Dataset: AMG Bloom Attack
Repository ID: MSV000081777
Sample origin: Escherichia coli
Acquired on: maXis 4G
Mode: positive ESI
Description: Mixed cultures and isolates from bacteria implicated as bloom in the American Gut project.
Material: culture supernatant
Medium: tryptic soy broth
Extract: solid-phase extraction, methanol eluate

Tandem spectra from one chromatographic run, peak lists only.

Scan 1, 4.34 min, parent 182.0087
strong (>30%): 182.006 153.079
medium (5-30%): 164.009 97.038 123.037 159.998 163.013 167.999 98.947 166.027 168.993 135.026 157.912 156.001 86.061 178.997 159.898 136.041

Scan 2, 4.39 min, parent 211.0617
strong (>30%): 211.062
medium (5-30%): 86.062 183.078
weak (<5%): 114.045 98.022 154.013 138.073 194.045 200.011 104.992 111.982 139.076 185.053 185.093 206.980 166.055 175.047 193.057

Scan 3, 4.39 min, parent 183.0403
strong (>30%): 183.040 155.059 123.042
medium (5-30%): 127.068 139.928 117.011 173.014 180.961 147.034 111.046 114.006 180.995 86.062 164.005 158.917 112.063 121.035 122.991

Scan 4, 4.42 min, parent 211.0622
strong (>30%): 211.062
medium (5-30%): 86.061 154.015
weak (<5%): 183.080 114.048 155.095 98.021 85.066 155.018 103.967 149.180 209.035 138.075 123.063 153.004 80.997 145.957 198.960

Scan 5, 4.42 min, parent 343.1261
strong (>30%): 133.009 326.106
medium (5-30%): 211.123 87.021 88.003 228.144 327.109 85.066 115.989
weak (<5%): 123.067 95.049 109.059 212.130 81.037

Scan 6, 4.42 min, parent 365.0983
strong (>30%): 365.101
medium (5-30%): 348.081 154.983 136.024
weak (<5%): 349.082 316.980 120.035 276.119 95.045 152.010 182.008 335.005 119.012 249.720 266.085 164.990 102.931 118.999

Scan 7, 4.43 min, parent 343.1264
strong (>30%): 133.008 326.106
medium (5-30%): 87.021 211.124 88.004 327.111 228.144 115.989
weak (<5%): 134.010 212.128 343.128 109.058

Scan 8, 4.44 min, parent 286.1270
strong (>30%): 132.050 86.062
medium (5-30%): 155.081 133.053 95.047 240.141 87.065
weak (<5%): 85.061 138.086 244.041 137.080

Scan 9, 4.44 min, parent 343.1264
strong (>30%): 133.008 326.107
medium (5-30%): 87.021 88.004 211.125 327.112 95.048 109.058 115.990
weak (<5%): 134.013 228.146 81.037 328.112 85.067

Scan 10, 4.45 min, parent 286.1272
strong (>30%): 132.050 86.062
medium (5-30%): 155.083 81.038
weak (<5%): 133.052 85.069 95.048 96.054 110.027

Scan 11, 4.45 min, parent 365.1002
strong (>30%): 365.098
medium (5-30%): 154.981 148.955 338.967 348.074 112.069 234.021 207.041 348.114 153.960 302.999 349.085
weak (<5%): 108.985 156.977 292.994 322.957 363.100 110.995

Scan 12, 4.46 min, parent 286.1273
strong (>30%): 132.049 86.062
medium (5-30%): 155.083 81.038 133.050 85.065 95.048 110.028 240.151
weak (<5%): 116.025 245.039 117.030 115.032 84.007 247.043 274.999 284.185 256.019
